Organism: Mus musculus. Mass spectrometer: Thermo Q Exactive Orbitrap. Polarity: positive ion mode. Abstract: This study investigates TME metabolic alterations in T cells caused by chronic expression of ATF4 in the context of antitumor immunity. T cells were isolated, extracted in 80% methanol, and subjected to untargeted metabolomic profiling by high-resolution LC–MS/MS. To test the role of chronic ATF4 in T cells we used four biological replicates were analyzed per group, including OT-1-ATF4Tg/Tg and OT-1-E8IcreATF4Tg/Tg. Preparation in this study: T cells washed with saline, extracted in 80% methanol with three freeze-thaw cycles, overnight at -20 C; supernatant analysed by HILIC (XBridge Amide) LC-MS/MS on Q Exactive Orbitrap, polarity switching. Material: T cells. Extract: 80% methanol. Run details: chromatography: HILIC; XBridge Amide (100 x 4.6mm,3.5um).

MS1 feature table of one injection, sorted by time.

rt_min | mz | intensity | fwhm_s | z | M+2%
12.45 | 90.9766 | 3.4e5 | 77 | - | -
12.45 | 408.0588 | 2.5e5 | 51 | - | -
12.45 | 382.0152 | 1.7e5 | 61 | - | -
12.45 | 726.9332 | 1.5e5 | 15 | - | -
12.45 | 350.9273 | 1.2e5 | 20 | - | -
12.45 | 572.0630 | 7.9e4 | 8 | - | -
12.48 | 490.9629 | 5.1e5 | 70 | - | -
12.48 | 82.0263 | 4.2e5 | 69 | - | -
12.48 | 514.9670 | 3.5e5 | 56 | - | -
12.48 | 105.0458 | 2.5e5 | 57 | - | -
12.48 | 662.4734 | 2.4e5 | 26 | - | -
12.48 | 632.9503 | 2.1e5 | 41 | - | -
12.48 | 855.9979 | 1.4e5 | 13 | - | -
12.48 | 64.0022 | 1.0e5 | 39 | - | -
12.50 | 867.9815 | 4.7e5 | 33 | - | -
12.50 | 582.9945 | 3.9e5 | 48 | - | -
12.50 | 106.0393 | 3.7e5 | 44 | - | -
12.50 | 350.9723 | 2.8e5 | 13 | - | -
12.50 | 539.4705 | 2.7e5 | 54 | - | -
12.50 | 492.9600 | 2.3e5 | 21 | - | -
12.50 | 67.6643 | 6.8e4 | 8 | - | -
12.53 | 326.0559 | 4.8e5 | 61 | - | -
12.53 | 422.0743 | 4.5e5 | 69 | - | -
12.53 | 65.0130 | 4.2e5 | 49 | - | -
12.53 | 703.4742 | 3.1e5 | 29 | - | -
12.53 | 268.9478 | 2.8e5 | 25 | - | -
12.53 | 709.0218 | 2.8e5 | 51 | - | -
12.53 | 803.0178 | 2.5e5 | 20 | - | -
12.53 | 736.9699 | 2.4e5 | 26 | - | -
12.53 | 791.0246 | 2.0e5 | 54 | - | -
12.53 | 269.0460 | 1.9e5 | 34 | - | -
12.53 | 686.9983 | 1.4e5 | 13 | - | -
12.53 | 541.9940 | 1.4e5 | 11 | - | -
12.53 | 104.9636 | 1.1e5 | 18 | - | -
12.53 | 67.6644 | 8.8e4 | 11 | - | -
12.53 | 105.0300 | 8.5e4 | 25 | - | -
12.53 | 68.9950 | 8.1e4 | 59 | - | -
12.56 | 500.9918 | 4.7e5 | 59 | - | -
12.56 | 527.9919 | 4.1e5 | 23 | - | -
12.56 | 627.0196 | 3.7e5 | 66 | - | -
